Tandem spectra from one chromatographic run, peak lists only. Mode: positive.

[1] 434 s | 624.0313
	pic 477.9877 / 5
	pic 540.0040 / 12
	pic 622.0287 / 100

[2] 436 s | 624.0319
	pic 477.9868 / 5
	pic 540.0045 / 13
	pic 558.0162 / 5
	pic 622.0287 / 100

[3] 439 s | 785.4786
	pic 135.1181 / 3
	pic 184.0732 / 15
	pic 243.0875 / 3
	pic 245.1542 / 3
	pic 275.2036 / 4
	pic 304.2684 / 3
	pic 307.2284 / 8
	pic 317.2122 / 5
	pic 333.2464 / 4
	pic 491.2612 / 36
	pic 492.2611 / 9
	pic 535.2882 / 16
	pic 536.2859 / 5
	pic 785.4777 / 100

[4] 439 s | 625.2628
	pic 331.9563 / 4
	pic 393.9712 / 6
	pic 413.9776 / 4
	pic 415.9683 / 5
	pic 477.9876 / 8
	pic 540.0065 / 18
	pic 541.0067 / 4
	pic 558.0140 / 7
	pic 622.0280 / 100
	pic 623.0303 / 34
	pic 625.2667 / 5

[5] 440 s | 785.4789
	pic 127.0406 / 8
	pic 151.0711 / 5
	pic 161.1344 / 6
	pic 184.0736 / 17
	pic 229.1171 / 8
	pic 307.2216 / 6
	pic 317.2095 / 10
	pic 491.2621 / 37
	pic 492.2647 / 17
	pic 535.2870 / 27
	pic 536.2939 / 9
	pic 783.4582 / 5
	pic 785.4773 / 100

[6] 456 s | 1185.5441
	pic 533.2534 / 7
	pic 593.2742 / 100
	pic 594.2767 / 41
	pic 595.2797 / 12

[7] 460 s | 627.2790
	pic 481.2273 / 8
	pic 497.2454 / 19
	pic 499.2608 / 8
	pic 526.2554 / 9
	pic 541.2753 / 14
	pic 542.2819 / 7
	pic 583.2901 / 17
	pic 584.2618 / 26
	pic 585.2673 / 100
	pic 586.2728 / 34
	pic 587.2784 / 16
	pic 624.0325 / 11
	pic 624.2885 / 12
	pic 627.2773 / 32

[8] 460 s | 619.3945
	pic 331.9544 / 11
	pic 393.9705 / 30
	pic 413.9753 / 17
	pic 415.9711 / 14
	pic 455.9883 / 23
	pic 475.9941 / 27
	pic 477.9875 / 42
	pic 507.4032 / 11
	pic 533.2512 / 15
	pic 540.0045 / 100
	pic 558.0142 / 36
	pic 561.2468 / 58
	pic 562.2507 / 17
	pic 593.2721 / 28

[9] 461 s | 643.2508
	pic 495.2679 / 4
	pic 511.2654 / 5
	pic 567.2977 / 11
	pic 599.3178 / 17
	pic 601.3307 / 3
	pic 643.2499 / 100

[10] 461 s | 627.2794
	pic 440.2170 / 10
	pic 497.2510 / 13
	pic 498.2588 / 19
	pic 526.2556 / 6
	pic 541.2762 / 20
	pic 542.2849 / 7
	pic 583.2858 / 14
	pic 584.2585 / 27
	pic 585.2692 / 100
	pic 586.2709 / 48
	pic 587.2822 / 6
	pic 624.0286 / 9
	pic 624.2776 / 8
	pic 627.2778 / 21

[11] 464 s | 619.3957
	pic 289.9454 / 12
	pic 393.9699 / 21
	pic 413.9782 / 13
	pic 415.9700 / 17
	pic 455.9868 / 25
	pic 475.9930 / 21
	pic 477.9897 / 44
	pic 507.4027 / 20
	pic 533.2529 / 25
	pic 540.0038 / 100
	pic 558.0159 / 41
	pic 561.2476 / 67
	pic 562.2511 / 24
	pic 593.2729 / 40

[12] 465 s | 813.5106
	pic 135.1206 / 4
	pic 184.0736 / 5
	pic 259.2068 / 7
	pic 335.2561 / 5
	pic 336.2567 / 4
	pic 497.3104 / 4
	pic 519.2909 / 32
	pic 520.2949 / 12
	pic 521.2957 / 6
	pic 535.2843 / 20
	pic 536.2908 / 11
	pic 537.2905 / 4
	pic 813.5094 / 100

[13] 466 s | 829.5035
	pic 301.0887 / 23
	pic 373.1111 / 19
	pic 385.1849 / 19
	pic 519.2900 / 100
	pic 520.2961 / 25
	pic 591.3138 / 38
	pic 647.3728 / 23
	pic 701.4209 / 27
	pic 702.4230 / 24
	pic 743.4296 / 35
	pic 783.4594 / 32
	pic 811.4938 / 27
	pic 812.4983 / 28
	pic 829.5001 / 31

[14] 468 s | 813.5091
	pic 133.1012 / 4
	pic 151.0766 / 6
	pic 184.0740 / 10
	pic 243.0811 / 5
	pic 317.2049 / 4
	pic 333.2408 / 4
	pic 335.2570 / 6
	pic 519.2897 / 27
	pic 520.2965 / 6
	pic 535.2869 / 25
	pic 536.2943 / 10
	pic 651.4457 / 4
	pic 811.4897 / 5
	pic 813.5079 / 100

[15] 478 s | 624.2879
	pic 455.9872 / 5
	pic 475.9927 / 5
	pic 477.9885 / 7
	pic 540.0042 / 19
	pic 545.2534 / 17
	pic 546.2567 / 7
	pic 558.0165 / 6
	pic 564.2690 / 4
	pic 573.2481 / 7
	pic 574.2519 / 4
	pic 605.2740 / 13
	pic 606.2767 / 4
	pic 622.0280 / 100
	pic 624.2877 / 15

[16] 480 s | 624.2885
	pic 393.9702 / 7
	pic 477.9884 / 6
	pic 540.0045 / 14
	pic 545.2543 / 69
	pic 546.2563 / 28
	pic 558.0133 / 5
	pic 564.2713 / 6
	pic 573.2486 / 25
	pic 574.2506 / 8
	pic 605.2740 / 42
	pic 606.2778 / 19
	pic 607.2782 / 5
	pic 622.0284 / 100
	pic 624.2873 / 23

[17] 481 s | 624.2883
	pic 393.9702 / 4
	pic 475.9937 / 5
	pic 477.9879 / 6
	pic 540.0045 / 15
	pic 545.2540 / 54
	pic 546.2568 / 18
	pic 558.0158 / 5
	pic 573.2473 / 19
	pic 574.2504 / 6
	pic 605.2740 / 34
	pic 606.2773 / 14
	pic 622.0286 / 100
	pic 624.2878 / 16

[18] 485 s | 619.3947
	pic 269.9344 / 8
	pic 289.9413 / 9
	pic 331.9549 / 10
	pic 351.9606 / 13
	pic 393.9700 / 24
	pic 413.9771 / 16
	pic 415.9714 / 12
	pic 455.9859 / 24
	pic 457.9838 / 9
	pic 475.9929 / 20
	pic 477.9888 / 45
	pic 507.4034 / 21
	pic 540.0051 / 100
	pic 558.0157 / 35

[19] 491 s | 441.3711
	pic 121.1017 / 5
	pic 135.1162 / 5
	pic 145.1026 / 5
	pic 147.1150 / 6
	pic 159.1181 / 8
	pic 233.1915 / 15
	pic 235.1659 / 9
	pic 287.2340 / 12
	pic 441.3703 / 100

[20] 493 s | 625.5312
	pic 269.9412 / 6
	pic 274.9339 / 5
	pic 331.9537 / 5
	pic 333.9554 / 4
	pic 393.9671 / 6
	pic 413.9751 / 4
	pic 475.9929 / 8
	pic 477.9884 / 7
	pic 540.0052 / 14
	pic 541.0084 / 10
	pic 558.0137 / 6
	pic 559.0197 / 6
	pic 622.0286 / 100
	pic 623.0308 / 79

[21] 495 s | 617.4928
	pic 149.1326 / 38
	pic 336.2614 / 34
	pic 338.2751 / 31
	pic 393.9736 / 39
	pic 415.9739 / 33
	pic 475.9950 / 34
	pic 477.9941 / 43
	pic 507.4012 / 89
	pic 508.4122 / 35
	pic 540.0035 / 100
	pic 558.0181 / 43
	pic 614.4802 / 80
	pic 615.4452 / 52
	pic 615.4847 / 51

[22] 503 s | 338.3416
	pic 256.2641 / 100
	pic 257.2676 / 22
	pic 338.3405 / 52

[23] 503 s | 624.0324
	pic 477.9884 / 4
	pic 540.0051 / 12
	pic 622.0295 / 100

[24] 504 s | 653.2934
	pic 465.2256 / 18
	pic 466.2318 / 7
	pic 480.2485 / 23
	pic 503.2407 / 12
	pic 535.2676 / 37
	pic 536.2699 / 12
	pic 579.2572 / 100
	pic 580.2608 / 26
	pic 593.2764 / 6
	pic 594.2831 / 23
	pic 595.2831 / 10
	pic 621.2687 / 16
	pic 622.2796 / 7
	pic 653.2922 / 60

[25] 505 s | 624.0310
	pic 393.9697 / 4
	pic 477.9870 / 6
	pic 540.0052 / 13
	pic 622.0282 / 100

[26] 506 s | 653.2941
	pic 465.2276 / 19
	pic 466.2281 / 14
	pic 480.2506 / 23
	pic 503.2406 / 20
	pic 504.2456 / 9
	pic 535.2668 / 35
	pic 536.2703 / 12
	pic 579.2574 / 100
	pic 580.2615 / 54
	pic 581.2632 / 11
	pic 594.2810 / 22
	pic 595.2811 / 9
	pic 621.2673 / 12
	pic 653.2931 / 52

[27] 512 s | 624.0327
	pic 477.9865 / 5
	pic 540.0051 / 12
	pic 558.0170 / 5
	pic 622.0283 / 100

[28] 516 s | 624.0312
	pic 393.9705 / 4
	pic 475.9915 / 4
	pic 477.9886 / 6
	pic 540.0049 / 12
	pic 558.0144 / 4
	pic 622.0286 / 100

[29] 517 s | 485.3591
	pic 484.3458 / 3
	pic 485.3599 / 100

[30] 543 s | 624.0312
	pic 477.9893 / 7
	pic 540.0049 / 12
	pic 622.0289 / 100

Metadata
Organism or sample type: Solanum lycopersicum
Instrument: maXis
Material: petiole
Method: maXis QTOF, C18, positive mode
Data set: 3D Nightshade MaXis
Repository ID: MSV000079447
